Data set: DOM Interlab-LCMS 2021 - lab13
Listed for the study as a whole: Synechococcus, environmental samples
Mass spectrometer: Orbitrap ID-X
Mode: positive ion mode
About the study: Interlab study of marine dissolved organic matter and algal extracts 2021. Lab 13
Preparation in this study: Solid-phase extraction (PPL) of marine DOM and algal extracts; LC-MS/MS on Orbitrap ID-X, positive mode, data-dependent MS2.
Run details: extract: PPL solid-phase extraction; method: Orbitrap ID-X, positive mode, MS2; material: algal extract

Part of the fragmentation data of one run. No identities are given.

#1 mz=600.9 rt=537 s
m/z,Relative
121.2,16.6
135.3,16.4
173.5,19.0
247.5,45.7
265.5,100.0
266.5,19.9
339.6,90.4
340.6,23.9
357.7,72.1
358.7,17.9

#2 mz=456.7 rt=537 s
m/z,Relative
257.4,43.1
285.4,28.9
303.4,88.7
304.4,9.3
394.6,26.7
395.6,7.8
411.6,8.0
421.6,12.4
439.7,16.3
456.7,100.0

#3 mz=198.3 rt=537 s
m/z,Relative
56.1,5.2
74.1,3.3
83.1,15.3
91.1,14.8
108.2,10.5
116.1,3.3
125.2,5.3
150.2,2.7
156.2,5.4
198.3,100.0

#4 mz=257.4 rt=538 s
m/z,Relative
83.1,3.7
93.1,9.1
94.1,2.6
108.2,3.0
173.5,3.4
175.2,4.0
191.3,4.1
200.3,63.6
201.3,100.0
257.4,85.3

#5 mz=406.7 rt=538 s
m/z,Relative
97.2,21.5
121.2,8.4
124.2,75.7
125.2,23.6
173.5,9.2
203.3,11.1
251.4,11.4
406.6,12.0
406.7,100.0
406.7,50.0

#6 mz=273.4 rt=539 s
m/z,Relative
57.1,37.3
59.1,13.9
99.2,15.5
173.5,35.7
175.2,100.0
187.2,40.0
215.3,91.5
232.4,7.5
273.4,22.6
273.5,10.7

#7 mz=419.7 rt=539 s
m/z,Relative
71.2,26.6
81.2,8.6
85.2,11.9
123.2,78.3
141.3,8.6
149.2,27.0
152.2,14.0
201.3,10.3
419.7,10.6
419.7,100.0

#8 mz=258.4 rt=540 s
m/z,Relative
105.2,5.5
121.2,19.4
133.2,20.4
145.2,7.2
147.3,5.0
149.2,5.7
163.3,14.5
191.3,100.0
209.3,29.3
258.5,7.7

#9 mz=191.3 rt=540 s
m/z,Relative
105.2,12.4
106.1,15.2
119.2,5.0
121.2,27.9
133.2,26.9
145.2,6.9
145.2,11.4
149.2,19.2
173.3,7.5
191.3,100.0

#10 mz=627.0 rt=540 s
m/z,Relative
125.2,19.1
173.5,9.3
189.3,24.0
203.3,22.5
227.4,58.3
245.4,55.4
259.4,50.2
260.4,9.8
429.7,100.0
430.7,19.2

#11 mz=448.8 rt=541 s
m/z,Relative
71.2,3.4
99.2,3.4
136.2,100.0
137.3,8.6
143.2,2.6
146.9,3.0
173.5,7.7
448.7,4.0
448.8,7.9
448.8,36.8

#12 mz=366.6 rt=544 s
m/z,Relative
94.2,3.6
119.2,6.7
134.2,10.8
173.5,11.2
212.3,68.0
213.3,7.4
250.4,4.2
348.6,15.4
349.6,3.0
366.6,100.0

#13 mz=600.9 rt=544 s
m/z,Relative
121.2,20.6
135.3,22.8
173.5,19.7
247.5,35.0
265.5,100.0
266.5,22.8
339.6,91.0
340.6,22.0
357.7,87.7
358.7,20.3

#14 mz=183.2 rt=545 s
m/z,Relative
60.0,22.9
73.0,22.5
114.1,100.0
119.1,73.1
132.1,44.6
142.1,80.8
155.1,33.6
160.1,15.4
173.5,35.0
183.4,17.2

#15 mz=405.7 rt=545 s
m/z,Relative
124.2,8.5
127.2,5.1
137.2,100.0
173.5,12.0
173.5,5.6
405.6,10.9
405.6,12.3
405.7,22.2
405.7,4.5
405.7,4.7

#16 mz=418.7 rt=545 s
m/z,Relative
81.2,21.5
94.2,31.0
97.2,29.0
107.2,27.3
109.2,29.4
124.2,100.0
125.2,32.2
149.2,23.3
171.3,29.9
173.5,20.3

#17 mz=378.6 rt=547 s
m/z,Relative
173.5,14.2
178.3,100.0
232.3,42.8
232.3,13.7
250.3,47.9
264.4,20.2
337.4,10.3
378.6,19.2
378.6,12.1
378.7,8.4

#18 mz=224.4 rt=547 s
m/z,Relative
79.1,18.4
93.2,62.2
114.1,62.3
121.2,24.9
132.1,26.3
155.1,26.9
160.1,28.9
165.2,41.7
183.2,22.3
224.4,100.0

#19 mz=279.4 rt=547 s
m/z,Relative
149.2,3.5
173.5,2.3
201.2,10.4
219.3,40.5
220.3,1.1
279.4,100.0
279.4,1.3
279.5,1.7
279.5,1.3

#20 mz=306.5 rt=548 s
m/z,Relative
81.2,3.5
137.2,6.8
161.3,3.7
171.3,3.3
173.5,4.3
173.5,4.9
265.5,15.6
274.5,16.2
289.5,3.7
306.5,100.0

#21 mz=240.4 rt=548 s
m/z,Relative
134.2,5.7
138.2,6.0
152.3,14.4
173.5,15.5
180.3,5.1
180.3,100.0
208.3,4.9
240.4,4.2
240.4,11.8
240.4,10.4

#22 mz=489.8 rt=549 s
m/z,Relative
137.2,13.5
146.8,8.5
146.9,8.9
173.5,12.7
207.3,100.0
229.4,13.5
328.6,9.2
417.0,6.4
489.7,12.0
489.8,47.5

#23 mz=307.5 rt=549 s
m/z,Relative
109.2,17.1
163.3,18.2
173.5,46.6
191.3,17.5
275.5,21.4
289.5,33.8
307.5,26.8
307.5,45.5
307.5,100.0
307.6,25.8

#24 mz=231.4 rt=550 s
m/z,Relative
69.1,18.7
106.1,38.5
150.1,16.7
171.3,19.1
173.5,27.7
189.3,12.0
191.2,11.3
203.3,13.3
213.3,10.4
231.4,100.0

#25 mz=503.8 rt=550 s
m/z,Relative
109.2,7.8
137.2,14.1
173.5,21.7
173.5,13.3
207.3,100.0
208.3,10.6
221.3,7.0
503.7,6.9
503.8,6.6
503.8,73.4

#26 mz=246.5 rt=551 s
m/z,Relative
88.2,4.5
115.1,6.2
133.1,4.6
136.2,6.0
173.5,5.2
177.1,15.2
186.3,7.8
246.4,4.6
246.5,100.0
246.5,36.5

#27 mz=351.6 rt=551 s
m/z,Relative
99.1,4.0
101.2,4.5
113.8,2.5
133.2,3.2
173.5,7.8
195.1,2.8
351.5,2.7
351.5,34.2
351.6,100.0
351.6,4.2

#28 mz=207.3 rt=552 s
m/z,Relative
57.1,21.1
85.0,100.0
89.1,38.8
103.1,16.0
126.1,16.9
137.3,13.3
144.1,21.7
149.2,16.7
207.3,41.9
207.4,14.8

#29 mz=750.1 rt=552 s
m/z,Relative
153.2,46.6
173.5,16.4
173.5,100.0
279.5,13.3
431.7,40.5
505.8,18.1
523.8,18.7
524.8,20.8
732.0,30.6
733.0,20.6

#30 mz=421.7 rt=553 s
m/z,Relative
71.2,3.4
97.2,3.0
125.2,4.1
153.2,100.0
173.5,6.8
251.5,15.6
403.6,20.2
404.6,4.4
421.7,17.2
421.7,3.1

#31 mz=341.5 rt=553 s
m/z,Relative
89.1,100.0
99.1,9.6
99.2,8.2
139.2,25.1
145.3,52.4
187.2,7.2
197.3,11.9
243.3,36.5
341.5,34.3
341.6,10.8

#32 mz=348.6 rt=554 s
m/z,Relative
86.2,100.0
95.2,14.0
173.5,34.4
173.5,44.5
212.4,17.6
226.4,20.3
248.4,50.0
262.5,51.8
348.6,13.8
348.6,15.6

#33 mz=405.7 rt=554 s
m/z,Relative
127.2,3.0
137.2,100.0
138.2,3.6
146.8,2.9
387.6,2.9
405.6,9.4
405.6,7.3
405.7,20.7
405.7,3.5
405.7,7.4

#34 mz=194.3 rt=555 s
m/z,Relative
58.1,19.8
71.0,6.4
107.2,15.0
112.1,16.5
112.1,6.9
135.2,93.6
149.2,15.1
173.5,6.9
194.3,100.0
194.3,6.3

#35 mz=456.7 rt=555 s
m/z,Relative
173.5,10.3
257.4,22.3
285.4,20.4
303.4,37.6
394.6,50.8
395.6,9.2
411.6,15.7
439.7,28.5
440.7,7.7
456.7,100.0

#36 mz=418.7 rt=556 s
m/z,Relative
111.2,19.2
129.2,23.7
136.2,100.0
147.2,12.2
149.2,17.5
173.5,19.8
183.3,13.4
201.3,47.6
401.6,32.4
418.7,82.3

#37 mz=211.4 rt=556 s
m/z,Relative
56.0,4.7
107.2,4.8
115.1,21.1
129.1,15.6
138.1,14.9
147.1,15.2
170.1,11.3
173.5,6.8
173.5,9.1
211.4,100.0

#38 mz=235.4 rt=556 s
m/z,Relative
81.2,15.5
95.2,11.7
110.1,18.2
121.2,20.0
154.1,11.3
165.2,19.2
173.5,13.3
235.4,75.1
235.4,15.2
235.5,100.0

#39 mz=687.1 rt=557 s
m/z,Relative
95.2,20.0
163.2,11.9
173.5,14.7
217.4,82.8
218.4,13.2
235.4,100.0
236.4,23.8
309.5,26.0
327.6,80.3
328.6,19.1

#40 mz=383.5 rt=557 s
m/z,Relative
173.5,19.3
243.3,12.6
347.5,6.4
349.5,5.2
361.4,8.6
383.5,100.0
383.6,7.4
383.6,14.4
383.6,4.9
383.7,29.1

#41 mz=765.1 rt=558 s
m/z,Relative
173.5,18.6
173.5,83.8
241.4,13.7
259.5,22.3
277.5,31.8
313.5,17.0
351.6,100.0
352.6,30.5
387.6,69.9
388.6,27.4

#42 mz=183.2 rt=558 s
m/z,Relative
60.0,22.9
73.0,18.5
91.0,11.3
114.1,100.0
119.1,79.8
132.1,38.8
142.1,69.6
155.1,43.9
160.1,12.9
183.3,43.3

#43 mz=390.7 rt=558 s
m/z,Relative
71.2,8.1
85.2,7.3
94.2,4.7
122.2,50.0
149.2,58.4
167.2,7.7
173.5,11.6
323.5,8.6
390.7,4.2
390.7,100.0

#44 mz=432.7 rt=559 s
m/z,Relative
81.2,3.3
109.2,5.2
113.2,3.4
121.2,3.5
135.2,3.2
136.2,100.0
164.3,4.3
173.5,17.6
432.6,3.7
432.7,99.6

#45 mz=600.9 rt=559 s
m/z,Relative
95.2,13.2
121.2,20.9
135.3,14.3
247.5,52.3
265.5,100.0
266.5,22.5
339.6,94.6
340.6,20.2
357.7,83.6
358.7,24.5

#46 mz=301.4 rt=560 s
m/z,Relative
95.2,7.6
97.2,9.5
123.2,8.3
165.3,12.1
173.5,8.5
173.5,18.6
183.3,11.7
265.4,26.3
283.5,6.8
301.4,100.0

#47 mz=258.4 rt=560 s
m/z,Relative
93.2,2.9
95.2,4.8
121.2,10.3
135.3,7.1
153.3,5.0
163.3,3.8
173.5,3.2
181.3,100.0
241.4,8.6
258.5,24.5

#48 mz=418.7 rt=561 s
m/z,Relative
101.2,5.5
111.2,6.7
129.2,10.4
136.2,100.0
147.2,6.0
149.2,8.8
183.3,6.1
201.3,26.3
401.6,15.1
418.7,47.8

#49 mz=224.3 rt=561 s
m/z,Relative
93.2,65.2
114.1,69.9
121.2,26.6
132.1,28.1
142.1,19.6
155.1,28.1
160.1,26.7
165.2,40.0
183.2,26.9
224.4,100.0

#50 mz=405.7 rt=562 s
m/z,Relative
71.2,4.9
137.2,100.0
138.2,4.8
173.5,8.3
387.6,32.6
388.6,6.3
405.6,8.6
405.6,6.3
405.7,41.3
405.7,8.4

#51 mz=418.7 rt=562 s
m/z,Relative
85.2,10.8
111.2,13.4
129.2,22.4
136.2,100.0
147.2,11.0
149.2,15.2
173.5,11.3
201.3,46.4
401.6,37.3
418.7,57.4

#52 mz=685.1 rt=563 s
m/z,Relative
81.2,2.6
95.2,5.4
109.2,3.8
141.2,10.3
173.5,4.0
173.5,8.2
251.4,14.8
325.6,100.0
326.6,20.4
343.6,4.9

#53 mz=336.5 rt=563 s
m/z,Relative
71.2,7.4
89.1,16.1
114.2,49.0
151.2,14.0
173.5,42.5
195.3,23.0
318.6,7.9
319.6,8.2
336.5,100.0
336.6,18.5

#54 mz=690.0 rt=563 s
m/z,Relative
91.3,5.1
135.2,5.3
173.5,28.1
173.5,14.2
263.4,6.1
329.6,9.2
527.8,14.5
528.8,6.7
690.0,9.5
690.0,100.0

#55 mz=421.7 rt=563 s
m/z,Relative
113.2,6.9
127.2,8.4
146.8,8.5
153.2,100.0
154.2,10.0
154.2,27.2
155.3,7.0
173.5,7.0
252.5,7.6
404.6,25.4

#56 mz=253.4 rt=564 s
m/z,Relative
71.2,16.1
95.2,16.4
105.2,12.7
173.5,13.0
177.3,22.3
179.3,28.3
193.4,35.2
198.3,93.9
221.4,100.0
253.4,15.2

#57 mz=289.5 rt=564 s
m/z,Relative
57.1,12.9
85.2,19.4
95.2,12.0
113.2,26.9
129.2,19.8
137.2,12.6
193.3,27.6
221.4,100.0
239.4,14.8
253.4,24.8

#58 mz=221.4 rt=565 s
m/z,Relative
91.1,7.1
112.1,14.2
120.2,8.7
135.3,8.8
140.1,7.2
163.3,8.7
178.3,6.5
181.3,100.0
193.4,13.4
221.4,10.4

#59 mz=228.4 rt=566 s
m/z,Relative
55.1,38.9
67.1,46.8
69.1,21.0
81.2,46.5
83.2,29.4
95.2,100.0
109.2,54.5
120.1,18.4
175.3,49.0
193.4,25.8

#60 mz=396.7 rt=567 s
m/z,Relative
100.2,8.8
103.2,100.0
109.2,7.4
119.2,7.1
161.3,19.9
173.5,11.3
173.5,17.2
179.3,10.1
201.3,83.7
334.5,6.6
